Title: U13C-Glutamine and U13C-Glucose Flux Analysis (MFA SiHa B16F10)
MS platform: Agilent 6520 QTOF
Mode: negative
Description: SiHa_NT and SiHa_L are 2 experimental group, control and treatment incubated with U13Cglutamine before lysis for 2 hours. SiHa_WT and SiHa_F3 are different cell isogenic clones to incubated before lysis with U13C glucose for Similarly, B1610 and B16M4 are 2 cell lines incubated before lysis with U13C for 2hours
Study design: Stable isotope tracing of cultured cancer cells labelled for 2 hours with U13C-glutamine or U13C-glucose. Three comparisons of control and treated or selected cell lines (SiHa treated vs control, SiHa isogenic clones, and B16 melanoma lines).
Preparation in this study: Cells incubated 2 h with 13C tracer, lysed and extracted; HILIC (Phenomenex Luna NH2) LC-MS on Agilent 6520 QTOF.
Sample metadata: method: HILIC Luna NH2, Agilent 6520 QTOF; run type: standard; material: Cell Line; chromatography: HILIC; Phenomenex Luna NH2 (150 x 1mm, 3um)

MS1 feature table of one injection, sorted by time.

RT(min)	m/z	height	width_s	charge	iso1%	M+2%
20.85	256.965	1.7e3	40	-	-	-
20.85	176.931	1.4e3	13	-	-	-
20.85	412.921	1.1e3	12	-	-	-
20.85	96.972	1.1e3	19	-	-	-
20.85	863.735	1.0e3	11	-	-	-
20.85	300.973	9.6e2	21	-	-	-
20.86	214.917	2.3e3	69	-	-	-
20.86	390.971	1.1e3	19	-	-	-
20.86	459.833	9.6e2	50	-	-	-
20.86	334.949	9.5e2	23	-	-	-
20.88	193.057	2.2e3	151	-	-	-
20.88	271.098	1.9e3	6	-	-	-
20.88	259.019	1.5e3	23	-	-	-
20.88	176.935	1.3e3	8	-	-	-
20.88	248.976	1.1e3	71	-	-	-
20.88	438.559	9.7e2	17	-	-	-
20.90	196.908	2.4e3	36	-	-	-
20.90	411.555	1.9e3	20	-	-	-
20.90	334.147	1.5e3	79	-	-	-
20.90	422.868	1.3e3	9	-	-	-
20.90	270.944	1.2e3	8	-	-	-
20.90	498.864	1.0e3	8	-	-	-
20.91	265.006	1.9e3	47	-	-	-
20.91	438.893	1.3e3	18	-	-	-
20.91	291.107	1.0e3	15	-	-	-
20.91	235.115	9.7e2	14	-	-	-
20.93	196.999	1.9e3	19	-	-	-
20.93	417.537	1.8e3	22	-	-	-
20.93	270.697	1.4e3	10	-	-	-
20.93	229.014	1.3e3	28	-	-	-
20.93	387.547	1.0e3	17	-	-	-
20.95	138.938	1.4e3	39	-	-	-
20.95	397.042	1.1e3	14	-	-	-
20.95	607.379	1.1e3	23	-	-	-
20.95	146.030	1.1e3	105	-	-	-
20.95	175.958	9.9e2	35	-	-	-
20.96	226.946	2.0e3	11	-	-	-
20.96	271.101	1.8e3	7	-	-	-
20.96	320.887	1.2e3	68	-	-	-
20.98	176.928	1.5e3	8	-	-	-
21.00	198.958	1.3e3	9	-	-	-
21.00	461.287	1.2e3	8	-	-	-
21.00	361.906	1.0e3	7	-	-	-
21.00	734.772	1.0e3	45	1	65	-
21.00	597.835	1.0e3	9	-	-	-
21.00	208.936	9.9e2	10	-	-	-
21.01	318.151	1.5e3	82	-	-	-
21.01	263.101	1.3e3	13	-	-	-
21.01	277.123	1.1e3	29	-	-	-
21.01	270.947	1.1e3	9	-	-	-
21.01	375.004	9.6e2	13	-	-	-
21.03	317.896	1.5e3	44	-	-	-
21.03	417.533	1.3e3	7	3	51	-
21.03	289.052	1.0e3	8	-	-	-
21.05	432.265	2.0e3	116	-	-	-
21.05	726.798	1.4e3	62	-	-	-
21.05	448.995	1.1e3	7	-	-	-
21.06	329.032	1.9e3	21	-	-	-
21.06	233.047	1.6e3	45	-	-	-
21.06	561.846	1.4e3	25	-	-	-
21.06	208.938	1.2e3	70	-	-	-
21.06	211.079	1.1e3	13	-	-	-
21.06	390.963	1.0e3	7	-	-	-
21.08	594.781	1.5e3	80	-	-	-
21.08	146.032	1.4e3	34	-	-	-
21.10	416.271	2.1e3	103	-	-	-
21.10	514.952	1.4e3	22	-	-	-
21.10	433.288	1.3e3	20	-	-	-
21.10	361.191	1.2e3	100	-	-	-
21.10	377.188	1.2e3	57	-	-	-
21.10	235.111	1.1e3	12	-	-	-
21.10	358.992	9.9e2	35	-	-	-
21.11	271.099	2.1e3	90	-	-	-
21.11	276.884	1.4e3	9	-	-	-
21.11	291.103	1.2e3	20	-	-	-
21.11	217.106	1.1e3	29	-	-	-
21.11	350.911	1.0e3	28	-	-	-
21.13	422.863	1.5e3	16	-	-	-
21.13	317.893	1.3e3	11	-	-	-
21.13	664.788	1.0e3	53	-	-	-
21.15	177.039	1.8e3	15	-	-	-
21.15	701.803	1.7e3	60	-	-	-
21.15	259.020	1.6e3	11	-	-	-
21.15	195.909	1.1e3	7	-	-	-
21.15	360.943	1.1e3	13	-	-	-
21.16	319.890	1.6e3	58	-	-	-
21.16	233.050	1.5e3	14	-	-	-
21.16	438.965	1.2e3	27	-	-	-
21.16	340.903	1.2e3	15	-	-	-
21.16	522.846	9.7e2	40	-	-	-
21.18	191.025	1.7e3	20	-	-	-
21.20	514.949	1.6e3	36	-	-	-
21.20	345.016	1.5e3	42	-	-	-
21.20	537.809	9.9e2	47	-	-	-
21.21	177.042	1.9e3	50	-	-	-
21.21	865.740	1.0e3	19	1	76	-
21.23	448.265	1.2e3	45	-	-	-
21.23	460.965	1.2e3	11	-	-	-
21.25	288.955	1.4e3	56	-	-	-
21.25	448.989	1.3e3	23	-	-	-
21.25	319.015	1.1e3	31	-	-	-
21.26	314.887	1.5e3	15	-	-	-
21.26	297.027	1.2e3	18	-	-	-
21.26	431.833	9.5e2	12	-	-	-
21.28	705.992	1.5e3	149	-	-	-
21.30	422.868	1.4e3	6	-	-	-
21.30	438.890	1.3e3	18	-	-	-
21.31	256.962	1.2e3	70	-	-	-
21.33	597.829	1.4e3	73	-	-	-
21.33	277.122	9.8e2	7	-	-	-
21.35	59.017	2.2e3	189	-	-	-
21.35	400.866	1.5e3	58	-	-	-
21.35	431.840	1.1e3	33	-	-	-
21.35	404.231	1.0e3	18	-	-	-
21.35	289.060	9.8e2	16	-	-	-
21.36	275.885	1.8e3	31	-	-	-
21.36	581.816	1.7e3	159	-	-	-
21.36	460.971	1.4e3	14	-	-	-
21.36	304.171	1.4e3	55	-	-	-
21.36	490.807	1.2e3	19	-	-	-
21.36	211.080	1.2e3	10	-	-	-
21.36	261.133	1.1e3	11	-	-	-
21.38	350.916	1.1e3	9	-	-	-
21.40	319.894	1.6e3	6	-	-	-
21.41	461.285	1.1e3	9	-	-	-
21.41	304.174	1.0e3	7	-	-	-
21.43	664.788	1.1e3	15	-	-	-
21.45	475.308	1.6e3	46	-	-	-
21.45	956.975	1.1e3	113	-	-	-
21.45	582.813	1.1e3	54	-	-	-
21.46	595.821	1.5e3	74	-	-	-
21.46	443.874	1.5e3	100	-	-	-
21.46	270.945	1.0e3	28	-	-	-
21.48	317.896	1.9e3	64	-	-	-
21.48	320.891	1.5e3	12	-	-	-
21.50	658.794	1.7e3	83	-	-	-
21.50	559.812	1.3e3	92	-	-	-
21.50	259.018	1.2e3	14	-	-	-
21.50	778.779	1.0e3	93	-	-	-
21.51	254.909	1.4e3	6	-	-	-
21.51	261.129	1.1e3	5	-	-	-
21.51	400.863	1.1e3	6	-	-	-
21.51	625.821	9.9e2	4	-	-	-
21.53	320.889	1.3e3	62	-	-	-
21.53	438.886	1.2e3	9	-	-	-
21.53	297.033	1.2e3	13	-	-	-
21.53	620.829	1.1e3	59	-	-	-
21.55	196.908	2.2e3	71	-	-	-
21.55	432.835	1.1e3	53	-	-	-
21.56	276.930	1.6e3	11	-	-	-
21.56	332.892	1.0e3	44	-	-	-
21.56	431.837	9.8e2	10	-	-	-
21.58	340.903	1.6e3	7	-	-	-
21.58	319.013	9.7e2	50	-	-	-
21.60	338.986	2.4e3	15	-	-	-
21.60	400.869	1.1e3	7	-	-	-
21.60	734.775	1.1e3	43	-	-	-
21.60	295.894	1.0e3	9	-	-	-
21.63	624.822	2.0e3	74	-	-	-
21.63	358.882	1.5e3	22	-	-	-
21.63	702.807	1.3e3	18	-	-	-
21.63	366.943	1.1e3	10	-	-	-
21.65	806.988	1.4e3	111	-	-	-
21.65	356.002	1.2e3	27	-	-	-
21.65	680.798	1.1e3	35	-	-	-
21.65	304.174	1.1e3	8	-	-	-
21.66	252.926	1.5e3	43	-	-	-
21.66	605.816	1.3e3	105	-	-	-
21.66	438.961	1.2e3	20	-	-	-
21.66	563.857	1.2e3	24	-	-	-
21.66	374.853	1.0e3	13	-	-	-
21.68	198.997	1.0e3	31	-	-	-
21.70	294.992	1.4e3	13	-	-	-
21.70	297.029	1.2e3	13	-	-	-
21.70	563.851	1.0e3	18	-	-	-
21.70	255.236	9.5e2	29	-	-	-
21.71	702.800	1.6e3	32	-	-	-
21.71	277.125	1.1e3	31	-	-	-
21.73	483.883	1.6e3	12	-	-	-
21.73	211.077	1.0e3	44	-	-	-
21.73	146.030	1.0e3	61	-	-	-
21.75	340.902	1.2e3	8	-	-	-
21.75	235.113	1.0e3	48	-	-	-
21.76	134.050	1.4e3	21	-	-	-
21.76	513.973	1.3e3	19	-	-	-
21.76	511.991	1.3e3	17	-	-	-
21.76	318.150	1.2e3	9	-	-	-
21.76	648.826	1.1e3	8	-	-	-
21.78	288.960	1.4e3	15	-	-	-
21.78	176.936	1.3e3	7	-	-	-
21.78	254.961	1.0e3	12	-	-	-
21.78	294.988	1.0e3	12	-	-	-
21.80	528.975	2.2e3	22	-	-	-
21.80	567.956	1.5e3	20	-	-	-
21.80	330.908	1.2e3	146	-	-	-
21.80	168.967	1.1e3	15	-	-	-
21.81	543.942	2.5e3	21	-	-	-
21.81	587.936	2.5e3	21	-	-	-
21.81	546.847	1.4e3	101	-	-	-
21.83	444.950	2.2e3	32	-	-	-
21.83	591.953	1.6e3	19	-	-	-
21.83	288.956	1.5e3	50	-	-	-
21.83	438.887	1.3e3	8	-	-	-
21.83	485.885	1.1e3	18	-	-	-
21.83	272.946	1.1e3	8	-	-	-
21.83	505.002	1.1e3	24	-	-	-
21.83	537.953	1.1e3	80	-	-	-
21.83	346.057	9.9e2	11	-	-	-
21.85	78.962	2.1e3	23	-	-	-
21.85	362.901	1.9e3	79	-	-	-
21.85	254.913	1.4e3	11	-	-	-
21.85	529.982	1.4e3	21	-	-	-
21.85	382.910	1.2e3	11	-	-	-
21.85	581.974	1.2e3	20	-	-	-
21.85	564.851	9.8e2	62	-	-	-
21.85	256.965	9.5e2	11	-	-	-
21.86	687.940	2.2e3	19	-	-	-
21.86	275.109	2.1e3	101	-	-	-
21.86	448.997	1.9e3	36	-	-	-
21.86	561.845	1.5e3	45	-	-	-
21.86	721.909	1.2e3	19	-	-	-
21.88	625.919	1.6e3	23	-	-	-
21.88	176.933	1.5e3	8	-	-	-
21.88	276.933	1.5e3	22	-	-	-
21.88	662.944	1.4e3	20	-	-	-
21.88	229.013	1.3e3	37	-	-	-
21.88	397.043	1.1e3	14	-	-	-
21.88	519.331	1.0e3	31	-	-	-
21.90	408.014	2.4e3	20	-	-	-
21.90	340.983	9.9e2	15	-	-	-
21.90	666.818	9.6e2	53	-	-	-
21.91	543.938	1.9e3	14	-	-	-
21.93	314.884	1.4e3	16	-	-	-
21.93	559.808	1.1e3	8	-	-	-
21.95	485.879	9.9e2	14	-	-	-
21.95	606.814	9.7e2	73	-	-	-
21.96	428.028	1.4e3	8	-	-	-
21.96	727.800	1.4e3	82	-	-	-
21.96	356.003	1.2e3	19	-	-	-
21.96	563.850	1.1e3	6	-	-	-
21.96	438.966	1.1e3	16	-	-	-
21.96	462.967	1.0e3	38	-	-	-
21.98	168.965	1.2e3	13	-	-	-
22.00	422.870	1.4e3	6	-	-	-
22.00	198.959	1.3e3	8	-	-	-
22.00	261.129	1.2e3	47	-	-	-
22.00	559.816	1.1e3	4	-	-	-
22.00	908.748	1.1e3	50	-	-	-
22.00	304.173	9.9e2	24	-	-	-
22.00	288.962	9.8e2	9	-	-	-
22.01	294.992	1.4e3	43	-	-	-
22.01	272.950	1.2e3	5	-	-	-
22.01	277.124	9.6e2	13	-	-	-
22.03	372.970	1.7e3	44	-	-	-
22.03	503.839	1.1e3	72	-	-	-
22.05	787.766	1.1e3	105	-	-	-
22.05	175.959	1.1e3	57	-	-	-
22.06	459.307	9.5e2	15	-	-	-
22.08	358.885	1.4e3	11	-	-	-
22.08	516.852	1.4e3	27	-	-	-
22.08	674.805	9.7e2	49	-	-	-
22.10	684.790	2.2e3	101	-	-	-
22.10	196.997	2.1e3	73	-	-	-
22.10	561.842	1.7e3	26	-	-	-
22.10	620.825	1.1e3	46	-	-	-
22.10	256.964	1.1e3	18	-	-	-
22.11	265.006	1.9e3	87	-	-	-
22.11	538.948	1.7e3	226	-	-	-
22.11	422.866	1.6e3	53	1	43	-
22.13	537.807	1.1e3	77	-	-	-
22.13	498.856	1.0e3	26	-	-	-
22.15	358.001	1.2e3	12	-	-	-
22.16	804.773	1.9e3	368	-	-	-
22.16	334.148	1.2e3	29	-	-	-
22.16	741.764	1.1e3	133	-	-	-
22.16	134.976	1.1e3	63	-	-	-
22.18	648.821	1.5e3	93	-	-	-
22.18	437.970	1.1e3	13	-	-	-
22.20	318.152	1.3e3	24	-	-	-
22.20	433.286	1.0e3	55	-	-	-
22.20	229.014	1.0e3	41	-	-	-
22.21	314.882	1.8e3	7	-	-	-
22.21	332.890	1.2e3	35	-	-	-
22.21	270.944	1.2e3	10	-	-	-
22.21	459.833	1.1e3	77	-	-	-
22.23	357.999	1.2e3	48	-	-	-
22.23	665.802	1.1e3	11	-	-	-
22.23	447.997	1.0e3	16	-	-	-
22.23	956.976	1.0e3	142	-	-	-
22.25	516.843	1.6e3	10	-	-	-
22.25	350.915	1.3e3	35	-	-	-
22.25	361.911	1.1e3	9	-	-	-
22.26	563.851	1.3e3	18	-	-	-
22.26	503.840	1.2e3	58	-	-	-
22.28	490.805	1.7e3	47	-	-	-
22.28	438.885	1.6e3	90	-	-	-
22.28	605.815	1.4e3	68	-	-	-
22.28	742.761	1.3e3	94	1	70	-
22.28	576.826	9.9e2	102	-	-	-
22.28	360.945	9.8e2	5	-	-	-
22.28	377.189	9.5e2	41	-	-	-
22.30	272.885	2.1e3	155	-	-	-
22.30	597.828	1.4e3	95	-	-	-
22.30	272.944	1.4e3	48	-	-	-
22.31	340.900	1.5e3	32	-	-	-
22.31	537.947	1.1e3	52	-	-	-
22.31	431.835	1.1e3	11	-	-	-
22.31	625.819	1.1e3	5	-	-	-
22.33	254.911	2.3e3	67	-	-	-
22.33	198.997	1.2e3	16	-	-	-
22.33	211.077	1.1e3	6	-	-	-
22.33	498.849	1.0e3	5	-	-	-
22.33	392.856	1.0e3	39	-	-	-
22.34	317.892	1.9e3	15	-	-	-
22.34	422.865	1.7e3	30	-	-	-
22.34	233.046	1.5e3	21	-	-	-
22.34	838.748	1.3e3	122	-	-	-
22.36	438.963	1.2e3	12	-	-	-
22.36	866.737	1.1e3	18	-	-	-
22.36	300.969	1.0e3	17	-	-	-
22.38	275.109	2.0e3	71	-	-	-
22.38	345.016	1.9e3	56	-	-	-
22.38	297.030	1.4e3	75	-	-	-
22.38	449.290	1.3e3	80	-	-	-
22.38	373.866	9.8e2	17	-	-	-
22.38	255.017	9.8e2	12	-	-	-
22.39	196.996	1.9e3	102	-	-	-
22.39	664.782	1.2e3	12	-	-	-
22.39	293.045	9.6e2	16	-	-	-
22.41	598.825	1.2e3	125	-	-	-
22.41	270.942	1.1e3	16	-	-	-
22.43	319.012	9.8e2	43	-	-	-
22.44	276.930	1.8e3	38	-	-	-
22.44	276.881	1.7e3	57	-	-	-
22.44	620.828	1.4e3	44	-	-	-
22.44	356.001	1.2e3	77	-	-	-
22.44	361.905	1.1e3	24	-	-	-
22.46	516.850	1.6e3	11	-	-	-
22.46	432.835	1.4e3	49	-	-	-
22.46	350.913	1.2e3	5	-	-	-
22.46	330.911	1.0e3	7	-	-	-
22.48	399.867	2.2e3	10	-	-	-
22.48	460.970	1.5e3	86	-	-	-
22.48	475.305	1.5e3	47	-	-	-
22.48	437.974	1.2e3	30	-	-	-
22.49	785.768	1.3e3	192	-	-	-
22.49	648.819	1.2e3	16	-	-	-
22.49	235.115	9.8e2	7	-	-	-
22.51	786.764	1.7e3	272	-	-	-
22.51	372.970	1.7e3	10	-	-	-
22.51	727.800	1.3e3	41	-	-	-
22.51	261.128	9.9e2	23	-	-	-
22.53	516.840	1.4e3	16	-	-	-
22.53	612.790	1.1e3	41	-	-	-
22.53	313.899	1.0e3	13	-	-	-
22.54	595.824	1.7e3	54	-	-	-
22.54	443.873	1.3e3	11	-	-	-
22.54	332.887	1.2e3	13	-	-	-
22.54	908.749	1.0e3	85	-	-	-
22.54	291.102	1.0e3	21	-	-	-
22.54	438.966	9.7e2	6	-	-	-
22.56	562.853	2.5e3	74	-	-	-
22.56	334.146	1.3e3	182	-	-	-
22.56	582.816	1.1e3	56	-	-	-
22.56	256.960	1.1e3	16	-	-	-
22.56	146.030	1.0e3	28	-	-	-
22.58	382.906	1.8e3	234	-	-	-
22.59	561.850	1.9e3	22	-	-	-
22.59	270.946	1.1e3	20	-	-	-
22.59	184.989	9.8e2	59	-	-	-
22.61	462.970	1.0e3	26	-	-	-
22.63	728.796	1.0e3	61	-	-	-
22.64	192.073	1.6e3	6	-	-	-
22.64	362.053	1.5e3	26	-	-	-
22.64	545.982	1.4e3	22	-	-	-
22.64	366.938	1.2e3	16	-	-	-
22.66	78.962	2.4e3	18	-	-	-
22.66	607.945	1.3e3	19	-	-	-
22.66	647.824	1.2e3	107	-	-	-
22.66	680.798	1.1e3	64	-	-	-
22.68	583.951	2.5e3	24	-	-	-
22.68	661.932	1.0e3	9	-	-	-
22.68	625.939	9.7e2	11	-	-	-
22.69	603.932	1.3e3	16	-	-	-
22.69	641.921	1.3e3	12	1	63	-
22.69	271.095	1.3e3	37	-	-	-
22.69	291.105	1.3e3	26	-	-	-
22.69	277.120	1.1e3	20	-	-	-
22.71	559.938	1.5e3	24	-	-	-
22.71	176.939	1.5e3	6	-	-	-
22.71	603.926	1.2e3	24	-	-	-
22.71	271.100	1.2e3	11	-	-	-
22.73	424.008	2.5e3	23	-	-	-
22.73	545.848	2.0e3	68	-	-	-
22.73	252.926	1.9e3	87	-	-	-
22.73	483.885	1.8e3	124	-	-	-
22.73	599.957	1.4e3	22	-	-	-
22.73	737.902	1.4e3	20	-	-	-
22.73	464.998	1.2e3	24	-	-	-
22.73	685.923	1.2e3	22	-	-	-
